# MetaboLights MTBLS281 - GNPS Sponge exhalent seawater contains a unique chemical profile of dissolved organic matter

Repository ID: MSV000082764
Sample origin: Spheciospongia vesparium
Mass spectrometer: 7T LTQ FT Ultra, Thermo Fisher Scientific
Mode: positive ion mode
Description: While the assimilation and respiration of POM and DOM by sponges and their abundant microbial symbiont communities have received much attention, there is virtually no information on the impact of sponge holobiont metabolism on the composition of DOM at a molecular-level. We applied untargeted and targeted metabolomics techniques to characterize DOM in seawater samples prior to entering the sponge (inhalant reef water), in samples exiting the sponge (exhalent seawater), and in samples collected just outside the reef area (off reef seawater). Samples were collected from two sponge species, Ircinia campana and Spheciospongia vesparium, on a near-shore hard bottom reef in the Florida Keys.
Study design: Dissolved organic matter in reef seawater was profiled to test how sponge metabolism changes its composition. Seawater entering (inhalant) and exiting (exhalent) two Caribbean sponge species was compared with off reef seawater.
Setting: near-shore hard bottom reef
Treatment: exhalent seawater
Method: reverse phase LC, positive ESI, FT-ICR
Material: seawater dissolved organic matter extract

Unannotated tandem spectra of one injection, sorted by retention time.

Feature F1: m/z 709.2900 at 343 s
strong (>30%): 691.069
medium (5-30%): 369.240 468.064 513.946 522.052 655.080 664.276 672.988 674.061 690.296 692.129
weak (<5%): 333.066 356.012 362.239 401.332 437.070 466.814 476.870 487.814 503.880 508.057 511.987 516.787 523.627 548.516 581.495 582.826 601.331 608.351 638.036 665.292 665.925 678.239 701.393

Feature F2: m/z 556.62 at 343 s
strong (>30%): 520.928 537.966 539.069
medium (5-30%): 494.219 503.172 510.167 511.103 512.098 513.163 519.959 537.456 539.860 546.612 547.650
weak (<5%): 354.136 381.762 386.375 404.238 423.287 426.956 440.081 459.097 467.052 475.702 477.046 481.220 493.032 495.032 502.580 509.265 514.980 516.222 521.972 524.073 529.095 533.702

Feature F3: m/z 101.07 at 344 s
strong (>30%): 73.918 82.883
medium (5-30%): 71.911 83.945
weak (<5%): 57.905

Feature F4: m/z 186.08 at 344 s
strong (>30%): 168.036
medium (5-30%): 125.935 126.962 140.013 141.919 143.932 154.134 158.099 168.971
weak (<5%): 97.970 109.960 114.031 116.081 128.089 138.079 141.040 150.039 154.969 155.984 177.162

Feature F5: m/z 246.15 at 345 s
strong (>30%): 231.016 246.146
medium (5-30%): 200.154 202.164 205.068 218.166 228.029 229.036
weak (<5%): 99.047 107.994 119.887 122.026 145.992 146.981 160.158 167.922 170.880 172.087 174.136 175.926 181.925 184.127 186.113 187.105 188.088 189.030 190.150 201.033 204.132 211.154 213.995 214.955 218.980 223.002 231.900 236.865

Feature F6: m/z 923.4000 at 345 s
strong (>30%): 719.185 720.157
medium (5-30%): 302.090 391.232 534.161 630.229 904.904
weak (<5%): 496.277 535.267 612.152 631.326 702.300 893.427

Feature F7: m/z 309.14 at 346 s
strong (>30%): 291.073
medium (5-30%): 263.085 264.142 265.187 273.128 290.122 291.986
weak (<5%): 164.043 203.987 205.113 220.027 235.119 236.990 246.004 247.135 248.073 249.142 250.180 262.151 277.108 278.877 281.115 286.771 300.066

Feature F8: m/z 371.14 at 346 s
strong (>30%): 352.232 353.080
medium (5-30%): 311.259 324.983 326.089 327.152 334.978 354.138
weak (<5%): 170.195 205.213 249.196 291.167 306.133 307.175 308.203 309.090 310.114 317.138 324.152 328.098 336.221 339.155 343.133

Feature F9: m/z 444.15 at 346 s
strong (>30%): 426.177 427.087
medium (5-30%): 381.020 382.219 398.029 399.082 399.941 408.062 408.899 425.237
weak (<5%): 336.147 354.019 355.177 357.277 364.145 372.239 377.032 380.065 383.073 400.448 401.302 407.077 412.004 415.862

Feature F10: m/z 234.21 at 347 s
strong (>30%): 174.046
medium (5-30%): 156.089 216.087
weak (<5%): 188.063 206.099 217.021

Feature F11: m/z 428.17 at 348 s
strong (>30%): 410.026 410.960
medium (5-30%): 382.040 384.021 392.096 392.903 409.114
weak (<5%): 128.990 269.005 328.065 346.278 364.082 366.167 368.047 374.189 375.036 383.120 385.272 405.913 411.938 418.487

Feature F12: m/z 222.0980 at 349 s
strong (>30%): 148.028
medium (5-30%): 87.981 129.971 179.965 204.053
weak (<5%): 102.006 115.979 146.908 157.998 161.984

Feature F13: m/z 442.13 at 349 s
strong (>30%): 424.120 425.072
medium (5-30%): 396.142 397.314 398.103 405.138 406.143 406.961 423.198
weak (<5%): 276.167 345.244 351.004 354.226 361.053 362.142 363.122 366.282 378.036 378.951 380.294 381.211 382.269 388.851 399.295 410.170 412.761 433.350

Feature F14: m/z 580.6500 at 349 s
strong (>30%): 562.094 563.130
medium (5-30%): 516.095 518.204 519.145 526.367 527.074 534.265 535.180 536.125 537.237 544.104 545.043 561.586 564.145 570.691
weak (<5%): 291.092 357.182 373.206 377.170 390.970 445.475 476.478 480.001 483.416 491.314 498.444 499.258 501.120 509.027 533.676 539.047 547.482 550.280 566.184 571.236

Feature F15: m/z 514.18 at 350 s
strong (>30%): 496.054
medium (5-30%): 453.145 459.946 468.106 470.250 477.972 478.922 495.390 497.086 504.892
weak (<5%): 281.929 333.941 399.292 409.235 417.448 427.126 434.103 435.232 435.993 441.233 449.691 451.375 452.144 454.294 460.869 469.044 471.060 486.087 505.650

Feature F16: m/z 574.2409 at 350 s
strong (>30%): 494.189 556.064
medium (5-30%): 512.158 530.150 539.095 543.063 555.161 557.015
weak (<5%): 442.155 493.668 511.004 513.053 521.011 538.156

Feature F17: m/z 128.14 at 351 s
strong (>30%): 82.925 110.976
medium (5-30%): 71.880 85.964 99.951 100.932 109.890
weak (<5%): 81.995 84.012 84.876 98.851

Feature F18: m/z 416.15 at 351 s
strong (>30%): 398.107 398.981
medium (5-30%): 352.934 370.153 372.316 380.089 380.990 388.100 397.467
weak (<5%): 344.247 345.221 352.114 354.180 355.124 362.683 363.277 373.260 399.667

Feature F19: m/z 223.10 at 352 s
strong (>30%): 148.099
medium (5-30%): 88.038 130.090 180.031 204.080
weak (<5%): 116.097 147.058 158.045 162.020

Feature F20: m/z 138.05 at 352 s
strong (>30%): 95.896 119.902 121.061
medium (5-30%): 68.947 72.020 95.100 111.038
weak (<5%): 66.941 94.032 108.031 122.875

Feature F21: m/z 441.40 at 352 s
strong (>30%): 423.050 424.104
medium (5-30%): 379.007 394.999 396.275 397.140 405.123 406.110
weak (<5%): 351.178 361.229 362.137 369.194 377.141 380.161 380.980 382.286 387.150 392.959 398.182 409.064 413.037 425.121 431.899

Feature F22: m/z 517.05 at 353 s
strong (>30%): 498.164 499.136 500.078
medium (5-30%): 435.159 437.210 452.972 454.187 455.153 471.107 472.245 473.066 480.043 480.979 482.049 485.130 486.076 494.481 508.049
weak (<5%): 284.083 312.007 334.984 347.207 369.870 371.240 408.104 419.033 424.944 426.995 444.290 445.135 456.244 462.696 463.246 463.908 478.055 489.158

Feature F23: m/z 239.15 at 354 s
strong (>30%): 88.897 132.995 221.036
medium (5-30%): 151.081 177.054 193.099 195.070 222.050
weak (<5%): 165.047 179.111 180.991 183.047 193.977 202.908 211.187 220.216

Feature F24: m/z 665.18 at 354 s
strong (>30%): 621.255 647.100
medium (5-30%): 467.994 487.101 599.397 603.191 604.044 611.713 620.294 629.080 630.245 634.226 646.444 648.074
weak (<5%): 239.109 327.037 337.336 353.140 423.513 480.781 491.063 493.338 518.067 519.114 545.439 546.937 562.316 564.662 585.056 592.404 595.900 618.540 629.649 635.848 638.406 656.579

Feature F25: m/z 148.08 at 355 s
strong (>30%): 87.941 129.882
medium (5-30%): 69.895 73.937 114.958
weak (<5%): 120.080

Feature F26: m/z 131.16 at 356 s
strong (>30%): 73.913 74.947
medium (5-30%): 89.888 114.005

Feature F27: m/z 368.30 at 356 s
strong (>30%): 130.051 350.100
medium (5-30%): 322.159 324.124 331.906 351.100
weak (<5%): 306.065 308.112 323.070 333.195 340.084

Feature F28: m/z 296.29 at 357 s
strong (>30%): 130.055 131.009 278.049
medium (5-30%): 164.087 250.020 279.124
weak (<5%): 128.013 224.211 234.184 236.110 251.073 251.998 253.063 254.169 260.072 261.042 268.095 269.037 286.936

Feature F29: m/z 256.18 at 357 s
strong (>30%): 239.068
medium (5-30%): 101.955 150.014 182.002 238.138
weak (<5%): 179.956 196.140 210.043 212.069 220.061 237.182

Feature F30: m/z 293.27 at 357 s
strong (>30%): 128.038 275.120
medium (5-30%): 130.031 234.148 247.070 248.058 249.013 257.061 265.029 276.135 284.185
weak (<5%): 176.150 190.049 191.880 193.137 200.985 203.161 206.052 208.025 219.237 219.993 232.161 233.249 237.133 250.136 251.217 258.077

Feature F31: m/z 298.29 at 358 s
strong (>30%): 130.044 131.085 135.989 280.036
medium (5-30%): 236.096 238.031 252.045 254.039 256.146 262.065 266.001 270.152 281.052
weak (<5%): 163.037 192.024 209.189 212.985 220.159 221.185 224.213 234.178 253.143 255.101 257.293 270.907 288.985

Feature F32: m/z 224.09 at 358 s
strong (>30%): 87.938 147.989 148.994 150.004 206.018
medium (5-30%): 75.956 88.892 116.065 129.989 131.053 131.957 164.013 181.958 205.063
weak (<5%): 69.974 117.036 158.003 163.062 164.984 178.034 179.995 180.948 182.865 207.015

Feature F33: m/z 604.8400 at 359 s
strong (>30%): 586.151 586.996
medium (5-30%): 524.915 542.179 549.989 551.119 560.118 561.172 567.952 568.992 588.033 595.596
weak (<5%): 275.290 352.063 472.253 484.272 487.235 488.325 489.103 491.100 510.241 514.126 515.288 523.109 524.089 533.000 540.185 544.811 550.502 559.244 562.810 569.894 571.961 572.976 582.509 596.489

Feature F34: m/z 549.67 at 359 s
strong (>30%): 531.086 532.044
medium (5-30%): 477.355 485.009 488.192 497.022 503.339 504.098 505.089 506.089 513.174 513.967 533.027
weak (<5%): 377.248 379.353 431.043 444.288 451.058 460.167 468.268 470.020 478.944 485.970 486.940 490.165 495.111 502.839 514.872 516.996 518.174 519.359 539.909 541.262

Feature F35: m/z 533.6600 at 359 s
strong (>30%): 515.063 516.101
medium (5-30%): 471.046 472.169 478.957 487.167 488.175 489.204 490.120 497.128 498.209 499.112 502.311 514.560 517.122 524.882
weak (<5%): 310.033 323.304 359.010 360.991 371.096 400.943 407.176 427.957 439.965 443.072 446.065 453.275 457.156 473.206 473.995 480.406 481.161 490.976 494.006 506.174

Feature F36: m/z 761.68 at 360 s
strong (>30%): 725.259 743.101 744.223
medium (5-30%): 290.279 394.162 417.150 421.440 437.427 451.112 461.129 619.551 662.097 681.207 706.945 707.873 712.807 717.258 726.065 731.463 733.974 744.921
weak (<5%): 459.076 510.367 534.229 566.880 597.284 599.849 628.568 643.341 656.101 672.381 697.112 699.942 700.518 708.755 729.224

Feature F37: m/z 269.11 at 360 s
strong (>30%): 251.010
medium (5-30%): 205.153 209.189 223.010 225.141 232.917 241.199 252.091
weak (<5%): 94.932 110.921 141.909 151.007 154.062 178.038 181.066 193.129 194.136 204.234 208.119 224.005 225.994 227.094 232.041 236.766 238.063 239.061 260.139

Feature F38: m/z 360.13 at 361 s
strong (>30%): 342.145 343.091
medium (5-30%): 314.038 315.034 316.188 317.193 324.204 324.944 332.070 341.195 351.142
weak (<5%): 186.092 203.062 232.112 242.236 278.203 280.191 282.059 286.115 296.122 297.172 298.117 299.075 300.212 301.232 306.968 323.193 328.226 333.346

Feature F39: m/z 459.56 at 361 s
strong (>30%): 441.125 442.107
medium (5-30%): 395.217 397.136 398.137 412.945 414.028 415.200 416.165 422.994 424.066 425.035 443.097
weak (<5%): 130.066 310.220 341.091 355.172 357.121 370.159 371.309 379.137 380.264 386.322 396.208 399.144 400.159 406.140 409.371 427.147 432.191 450.546

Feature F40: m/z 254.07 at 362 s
strong (>30%): 101.968 179.973 236.030
medium (5-30%): 83.907 129.935 148.155 162.017 208.083 235.121 237.204
weak (<5%): 88.001 157.982 170.089 176.036 190.027 192.939 194.050 207.106 208.968 212.071 218.085 219.223
